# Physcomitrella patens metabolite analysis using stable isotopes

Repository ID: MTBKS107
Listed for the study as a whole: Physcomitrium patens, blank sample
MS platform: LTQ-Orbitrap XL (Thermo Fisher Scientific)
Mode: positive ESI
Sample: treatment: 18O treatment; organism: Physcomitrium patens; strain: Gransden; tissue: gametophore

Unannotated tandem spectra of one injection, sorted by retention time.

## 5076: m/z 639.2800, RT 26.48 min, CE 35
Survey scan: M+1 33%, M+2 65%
470.2399:5 471.3104:1 472.2241:3 484.2524:2 502.2625:2 593.4435:3 610.3608:1 611.2784:3 618.4868:4 619.3122:20 620.4943:37 621.2778:100

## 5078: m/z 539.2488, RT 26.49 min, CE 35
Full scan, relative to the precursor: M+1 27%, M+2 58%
153.0839:1 189.1379:2 197.1373:6 207.2240:4 215.2498:2 233.2212:1 255.2476:4 273.1702:27 291.0674:100 292.2251:1 455.3136:2 502.9495:1 519.7907:1 520.9028:12

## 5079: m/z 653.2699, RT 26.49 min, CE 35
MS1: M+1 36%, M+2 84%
277.1133:3 279.0287:2 414.2102:20 415.2681:2 416.2076:13 488.0620:1 490.3516:1 498.1372:8 516.0765:23 607.3186:7 621.3220:2 624.5885:1 625.2085:5 633.1857:15 634.5718:20 635.2175:100

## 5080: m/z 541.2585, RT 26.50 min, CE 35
189.1249:2 191.2150:1 197.1716:3 199.1695:5 207.1471:1 208.1967:1 209.1456:5 215.2588:1 255.2599:2 273.1946:9 274.3016:3 275.2609:6 291.0759:7 293.1344:37 457.3682:4 497.3190:1 523.1776:100

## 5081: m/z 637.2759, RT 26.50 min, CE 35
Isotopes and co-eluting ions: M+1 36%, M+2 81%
468.2288:1 470.2431:5 482.2817:2 500.3652:1 591.3586:2 609.3311:3 617.2620:12 618.4437:14 619.2492:100

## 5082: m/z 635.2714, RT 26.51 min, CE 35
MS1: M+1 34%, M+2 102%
398.2060:2 468.2274:6 480.1731:3 498.1175:2 589.2850:3 607.2547:4 617.1884:100

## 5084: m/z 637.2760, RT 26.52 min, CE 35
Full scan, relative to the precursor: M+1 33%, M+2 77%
398.2670:2 468.1699:7 469.2050:2 470.3004:6 471.2822:1 480.2460:2 482.3102:2 483.3248:1 498.2429:2 500.0681:3 589.2729:3 590.2865:1 591.3694:3 607.2275:3 608.3432:2 609.2855:3 610.1707:2 617.2106:100 618.3509:48 619.3034:88 620.2135:28

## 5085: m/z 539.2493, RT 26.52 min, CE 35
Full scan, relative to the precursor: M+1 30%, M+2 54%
161.0874:2 173.1255:2 179.0163:4 189.1564:14 197.1575:36 207.2537:28 213.1384:2 215.2372:3 217.1777:2 231.1558:3 233.2339:3 255.2276:6 273.2708:41 291.1875:100 315.1544:1 445.0951:3 455.1698:23 481.2420:3 495.2736:3 503.0448:4 520.3376:2 521.1702:20

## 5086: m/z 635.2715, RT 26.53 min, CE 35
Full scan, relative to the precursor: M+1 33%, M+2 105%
398.1435:1 468.2573:6 480.3195:2 498.2025:2 589.2967:3 607.3190:4 617.1846:100

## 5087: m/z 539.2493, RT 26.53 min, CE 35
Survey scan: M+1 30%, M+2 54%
189.1070:3 191.1748:2 197.1890:4 198.1546:1 199.1609:12 207.2029:3 208.2488:1 209.1479:8 255.2443:2 273.1644:10 274.3167:2 275.3168:7 291.1210:7 292.2417:4 293.1336:32 447.1932:1 456.3136:2 457.2383:9 505.3168:1 522.5586:13 523.1649:100

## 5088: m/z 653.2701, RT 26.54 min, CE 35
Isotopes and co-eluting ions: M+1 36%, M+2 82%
277.1558:3 279.1854:1 414.2463:18 415.2653:2 416.2719:11 488.2526:1 490.3475:1 496.1789:1 497.3998:1 498.2177:7 515.4081:4 516.2259:18 606.8147:2 607.4558:5 621.3937:1 624.7656:2 625.4344:3 632.1590:1 633.2924:10 634.4924:25 635.2434:100

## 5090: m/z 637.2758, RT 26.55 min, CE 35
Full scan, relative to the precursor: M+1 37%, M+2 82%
398.2905:2 468.1829:8 469.2358:2 470.2275:7 471.2245:1 472.3383:1 480.3479:2 482.2843:2 498.2484:2 500.2896:3 589.2297:3 590.3622:1 591.3394:2 607.2406:5 608.2459:2 609.2383:3 610.3210:1 617.2575:100 618.3209:44 619.2463:96 620.2332:29

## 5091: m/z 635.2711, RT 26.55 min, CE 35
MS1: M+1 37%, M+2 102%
398.3146:1 468.2061:5 480.1750:2 498.3055:1 589.3434:3 606.6588:1 607.4052:3 617.1956:100

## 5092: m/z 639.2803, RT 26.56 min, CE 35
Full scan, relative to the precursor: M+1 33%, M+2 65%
470.2227:4 472.2753:3 484.2181:2 502.2899:1 593.2742:3 611.1190:5 618.4180:2 619.3251:20 620.4856:21 621.2286:100

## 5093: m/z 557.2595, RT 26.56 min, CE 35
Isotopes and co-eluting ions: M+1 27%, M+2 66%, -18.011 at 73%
273.1277:2 291.2020:4 307.2739:1 394.2034:17 420.1994:100 428.0974:1 444.1453:1 475.5114:1 483.4668:1 489.4995:1 513.1739:2 521.1447:4 525.2897:1 535.6923:1 537.1068:3 538.4449:4 539.1354:37 547.6880:2 548.5323:7

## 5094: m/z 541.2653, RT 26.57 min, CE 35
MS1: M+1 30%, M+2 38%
189.1837:4 191.1933:3 197.1408:4 198.1313:3 199.1359:16 207.1744:3 208.1554:3 209.2622:15 231.1162:2 255.2473:3 273.1296:14 274.1357:3 275.2781:10 291.1173:6 293.0339:37 447.1197:2 456.2780:2 457.2254:13 497.3107:2 505.2439:2 521.1381:1 523.1550:100

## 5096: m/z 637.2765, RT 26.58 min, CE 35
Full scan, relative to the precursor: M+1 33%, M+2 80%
398.3107:2 468.2214:9 469.1733:2 470.2613:6 471.2470:1 480.1899:2 481.3548:1 482.3054:2 498.1914:2 500.3492:2 589.2836:3 591.4226:3 592.3028:1 607.3090:4 608.3206:2 609.3026:3 617.2719:100 618.3887:51 619.2752:86 620.2402:31

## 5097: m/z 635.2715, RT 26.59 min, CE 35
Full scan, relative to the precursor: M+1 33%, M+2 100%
398.2444:1 468.2063:6 480.2990:2 498.3087:1 589.2825:3 607.4271:3 617.2510:100

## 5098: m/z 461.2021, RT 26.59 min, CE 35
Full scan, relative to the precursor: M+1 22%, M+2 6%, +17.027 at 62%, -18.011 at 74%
211.1928:3 213.0649:33 299.0675:2 313.7976:4 332.1565:3 370.9868:2 378.9905:2 381.1818:4 401.1279:3 405.3419:2 407.1516:11 414.7887:2 417.1464:3 425.0927:48 430.0671:3 440.3235:3 441.3980:8 442.2625:23 443.0202:100 444.0796:3 445.1592:2 452.4014:2

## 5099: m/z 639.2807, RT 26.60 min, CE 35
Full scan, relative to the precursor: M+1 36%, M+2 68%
414.3275:1 470.1965:5 472.2980:3 484.3726:3 502.3260:2 591.2050:1 593.4318:2 610.5825:1 611.4247:2 618.1766:1 619.2284:18 620.4069:16 621.2797:100

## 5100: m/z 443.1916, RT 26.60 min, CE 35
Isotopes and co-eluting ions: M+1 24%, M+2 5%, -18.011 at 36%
177.1759:10 195.0379:18 213.0759:32 285.1392:9 295.2740:5 296.2523:6 303.0334:19 306.1683:6 321.1928:24 339.3053:5 381.2897:7 388.8622:4 397.0859:9 398.1743:6 399.3428:6 407.0924:43 415.3692:4 422.4261:5 423.2286:7 424.4560:39 425.1977:100 434.3227:9

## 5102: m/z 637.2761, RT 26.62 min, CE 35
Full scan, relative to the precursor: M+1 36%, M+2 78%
398.1996:2 468.1849:8 469.2374:3 470.1945:6 471.2252:2 474.2616:1 480.2329:2 482.2785:2 498.1299:1 500.2138:2 589.2667:4 590.4781:2 591.3582:2 607.2775:5 608.2575:2 609.2495:3 610.2543:2 617.2335:100 618.2836:43 619.2438:100 620.2456:32

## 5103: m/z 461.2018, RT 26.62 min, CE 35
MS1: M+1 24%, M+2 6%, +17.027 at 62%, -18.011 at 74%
177.1949:3 195.0477:3 211.1365:3 212.1783:2 213.1436:19 231.1758:4 249.1126:2 267.1815:2 314.0985:2 381.2605:2 397.1970:3 407.1743:11 415.2590:4 417.0545:6 424.4880:7 425.1652:31 429.3020:3 441.2180:10 442.3863:27 443.0983:100 452.2239:6 452.9202:2

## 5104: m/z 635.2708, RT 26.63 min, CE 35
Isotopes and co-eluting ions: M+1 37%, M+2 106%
398.2170:1 468.2680:7 480.2076:2 498.3627:2 589.3373:3 607.3002:4 617.2360:100

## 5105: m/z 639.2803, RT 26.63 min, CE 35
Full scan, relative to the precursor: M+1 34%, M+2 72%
414.2853:1 470.1523:4 472.2484:3 484.3602:2 502.2993:1 593.4905:1 611.2148:3 619.1702:16 621.1225:100

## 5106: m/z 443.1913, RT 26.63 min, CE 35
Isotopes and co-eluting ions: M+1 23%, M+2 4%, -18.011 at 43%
195.0962:18 213.2006:18 231.1653:6 277.1537:6 279.1764:12 295.1386:9 303.1668:14 305.1155:5 307.1688:7 319.2936:5 363.2834:6 378.8837:5 396.4715:7 399.2915:7 406.3216:5 407.2849:36 415.2857:5 423.1800:8 424.5067:42 425.1796:100 426.1747:5 433.9646:16

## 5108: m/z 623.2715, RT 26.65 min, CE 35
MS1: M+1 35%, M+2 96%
442.2521:3 460.2242:6 461.3255:2 468.1738:8 469.2260:2 484.2614:1 486.1978:8 487.2508:1 561.3029:1 577.2414:7 578.2806:3 587.1923:14 588.2825:4 603.1531:1 605.1299:100 606.1987:32

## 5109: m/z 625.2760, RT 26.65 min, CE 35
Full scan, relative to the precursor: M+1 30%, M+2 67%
442.2293:2 444.3588:2 460.2968:3 462.2326:4 469.7095:3 470.3406:6 487.7015:1 488.3364:3 563.1176:1 579.1218:9 587.3176:1 588.4936:3 589.2023:10 605.2090:7 606.3287:17 607.2368:100

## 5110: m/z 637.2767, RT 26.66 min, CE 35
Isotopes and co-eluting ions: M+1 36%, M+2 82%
398.1592:1 468.1659:2 469.2319:1 470.2928:5 482.3655:2 500.2905:2 589.2582:1 591.3367:3 608.2513:1 609.2234:6 617.2584:13 618.5098:21 619.2154:100

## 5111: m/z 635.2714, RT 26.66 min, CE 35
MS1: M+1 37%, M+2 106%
398.2745:1 468.1672:7 480.1932:2 498.2072:2 589.2287:4 607.2579:6 617.2199:100
